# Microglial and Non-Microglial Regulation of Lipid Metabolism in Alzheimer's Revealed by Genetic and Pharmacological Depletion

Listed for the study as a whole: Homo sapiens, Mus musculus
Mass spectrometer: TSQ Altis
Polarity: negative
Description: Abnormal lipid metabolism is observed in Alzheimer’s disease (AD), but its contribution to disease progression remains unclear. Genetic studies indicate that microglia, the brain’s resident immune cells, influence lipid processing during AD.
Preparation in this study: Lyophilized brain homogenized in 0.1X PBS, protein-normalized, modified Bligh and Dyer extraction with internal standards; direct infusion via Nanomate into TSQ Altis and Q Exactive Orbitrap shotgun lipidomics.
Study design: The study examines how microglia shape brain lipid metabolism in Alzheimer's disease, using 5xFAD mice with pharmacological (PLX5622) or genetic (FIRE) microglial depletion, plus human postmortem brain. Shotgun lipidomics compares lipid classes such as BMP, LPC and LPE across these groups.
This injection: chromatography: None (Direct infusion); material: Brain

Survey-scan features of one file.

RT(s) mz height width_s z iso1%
27 606.1 7.3e4 32 - -
27 892.1 7.1e4 11 - -
27 979.2 7.0e4 8 - -
27 669.9 6.8e4 26 - -
27 668.0 6.8e4 18 - -
27 994.6 6.4e4 6 - -
27 649.2 5.9e4 7 - -
27 925.2 5.8e4 10 - -
27 931.9 5.2e4 14 - -
28 824.6 9.8e4 30 - -
28 816.0 9.1e4 10 - -
28 718.9 8.1e4 6 - -
28 804.7 8.0e4 10 - -
28 695.3 7.5e4 4 - -
28 924.6 7.2e4 14 - -
28 942.4 7.0e4 10 - -
28 971.6 7.0e4 18 1 90
28 621.2 6.4e4 12 - -
28 632.1 6.2e4 9 - -
28 827.8 6.2e4 12 - -
28 738.9 6.2e4 3 - -
28 917.9 6.2e4 24 - -
28 930.1 6.0e4 10 1 75
28 915.8 5.5e4 8 - -
29 870.8 9.9e4 7 - -
29 781.7 9.9e4 15 - -
29 904.5 9.3e4 10 1 79
29 803.0 9.3e4 7 - -
29 983.7 8.7e4 25 - -
29 830.3 8.1e4 14 - -
29 927.3 8.0e4 39 - -
29 845.0 8.0e4 9 - -
29 800.4 7.6e4 12 1 72
29 671.6 7.3e4 9 - -
29 877.1 6.9e4 10 - -
29 631.7 6.8e4 10 - -
29 618.6 5.7e4 6 - -
30 688.5 1.0e5 42 - -
30 798.7 9.2e4 22 - -
30 821.1 8.7e4 5 - -
30 921.3 8.3e4 12 1 89
30 937.6 8.3e4 30 - -
30 697.0 8.1e4 34 - -
30 603.3 8.0e4 4 - -
30 853.7 7.6e4 38 - -
30 737.4 7.3e4 20 - -
30 696.0 6.9e4 11 - -
30 946.4 6.5e4 10 - -
30 960.0 6.3e4 14 - -
30 987.0 1.6e5 8 - -
30 662.9 1.0e5 13 1 69
30 861.1 9.3e4 33 - -
30 658.9 9.3e4 30 - -
30 681.6 8.0e4 22 - -
30 923.3 7.9e4 12 - -
30 604.2 7.3e4 5 - -
30 754.0 7.0e4 6 - -
30 999.3 6.2e4 9 - -
30 967.7 6.0e4 5 - -
30 649.5 5.8e4 8 - -
30 641.5 4.3e4 10 - -
31 639.1 8.4e4 6 - -
31 868.7 7.8e4 6 - -
31 741.2 7.7e4 12 - -
31 969.0 7.4e4 14 - -
31 700.2 7.3e4 9 - -
31 872.1 7.0e4 30 1 77
31 781.2 6.8e4 6 - -
31 934.6 6.3e4 10 - -
31 936.2 6.2e4 26 - -
31 961.5 6.2e4 15 - -
31 990.2 5.9e4 12 - -
31 899.4 5.6e4 25 - -
31 930.6 5.4e4 4 - -
32 878.1 9.3e4 18 - -
32 652.8 8.6e4 32 - -
32 951.9 8.0e4 6 - -
32 659.8 8.0e4 5 - -
32 777.9 7.4e4 10 - -
32 642.6 6.8e4 10 - -
32 907.6 6.8e4 8 - -
32 803.8 5.8e4 10 - -
32 919.4 5.7e4 7 - -
32 879.7 5.6e4 12 - -
32 957.9 5.2e4 23 - -
33 752.5 1.5e5 25 - -
33 764.0 9.6e4 10 - -
33 787.1 8.5e4 6 - -
33 705.7 8.0e4 8 - -
33 823.3 7.5e4 10 - -
33 977.3 6.4e4 14 - -
33 944.3 6.1e4 18 - -
33 992.6 5.9e4 34 - -
34 866.0 1.0e5 6 - -
34 889.7 1.0e5 6 - -
34 742.5 9.6e4 21 - -
34 813.0 9.5e4 18 - -
34 988.4 9.0e4 18 - -
34 764.9 8.8e4 3 1 78
34 785.0 8.3e4 6 - -
34 668.8 8.2e4 9 - -
34 906.0 8.2e4 5 - -
34 737.8 8.0e4 43 - -
34 632.5 7.7e4 9 - -
34 618.1 7.2e4 16 - -
34 607.0 7.1e4 10 - -
34 817.3 7.1e4 7 - -
34 929.8 7.0e4 19 - -
34 650.3 6.8e4 14 - -
34 828.3 6.6e4 8 - -
34 695.4 6.5e4 9 - -
34 666.3 6.0e4 6 - -
34 848.3 6.0e4 7 - -
34 993.7 5.9e4 6 - -
34 934.1 5.8e4 6 - -
34 990.8 8.2e4 10 - -
34 825.5 7.7e4 13 - -
34 983.0 7.5e4 18 - -
34 611.8 7.5e4 10 - -
34 675.6 7.4e4 6 - -
34 636.7 7.3e4 14 - -
34 771.1 7.1e4 5 - -
34 739.8 6.1e4 18 - -
34 974.8 5.6e4 21 - -
34 939.4 5.5e4 5 - -
34 991.4 5.3e4 37 - -
34 954.9 5.2e4 10 - -
35 858.0 1.0e5 14 1 84
35 684.7 9.6e4 6 - -
35 856.2 9.5e4 9 - -
35 832.8 9.5e4 14 - -
35 707.4 9.0e4 5 - -
35 692.5 8.9e4 6 - -
35 720.2 8.7e4 10 - -
35 724.3 8.3e4 10 - -
35 960.6 8.1e4 11 - -
35 631.1 7.9e4 19 - -
35 629.9 7.4e4 9 - -
35 608.1 7.2e4 38 - -
35 963.4 6.9e4 22 - -
35 967.2 6.5e4 7 - -
35 897.8 6.5e4 6 1 80
35 980.7 6.4e4 18 - -
35 945.4 5.5e4 22 - -
36 700.6 1.3e5 30 - -
36 720.6 1.2e5 23 - -
36 600.6 1.2e5 26 - -
36 819.5 8.7e4 32 - -
36 706.5 7.4e4 11 - -
36 894.0 5.8e4 13 - -
36 935.1 5.2e4 4 - -
37 815.5 1.0e5 14 - -
37 779.9 8.6e4 9 - -
37 757.5 8.6e4 14 - -
37 744.8 8.6e4 4 - -
37 738.9 8.5e4 11 - -
37 826.8 8.4e4 10 - -
37 972.8 7.5e4 6 - -
37 785.5 7.3e4 18 - -
37 871.6 7.2e4 18 - -
37 604.8 6.8e4 9 - -
37 616.0 6.7e4 15 - -
37 653.7 6.6e4 19 - -
37 937.5 6.0e4 15 - -
37 958.8 5.9e4 18 - -
37 922.9 5.6e4 4 - -
37 945.8 5.0e4 6 - -
38 842.5 1.3e5 10 - -
38 693.7 1.2e5 10 - -
38 863.2 1.2e5 5 - -
38 772.2 1.0e5 6 - -
38 729.0 9.8e4 8 - -
38 756.3 9.6e4 30 - -
38 746.1 8.9e4 10 - -
38 872.8 8.4e4 8 - -
38 714.2 8.1e4 9 - -
38 659.4 7.7e4 6 - -
38 606.6 7.3e4 10 - -
38 622.9 7.2e4 23 - -
38 936.8 7.0e4 22 - -
38 716.8 6.8e4 9 - -
38 624.3 6.4e4 8 - -
38 867.3 6.2e4 6 - -
38 913.6 6.1e4 10 1 88
38 948.2 5.8e4 3 - -
38 874.1 5.5e4 16 - -
38 975.6 5.2e4 12 - -
38 999.6 2.6e4 14 - -
38 710.7 1.1e5 6 - -
38 749.9 1.0e5 6 - -
38 658.1 9.5e4 12 - -
38 672.1 9.2e4 14 - -
38 822.0 8.9e4 7 - -
38 761.8 8.6e4 14 - -
38 752.8 8.4e4 10 - -
38 633.5 8.2e4 13 - -
38 754.8 8.0e4 6 - -
38 964.0 7.9e4 26 - -
38 800.1 7.6e4 12 - -
38 614.2 7.3e4 20 - -
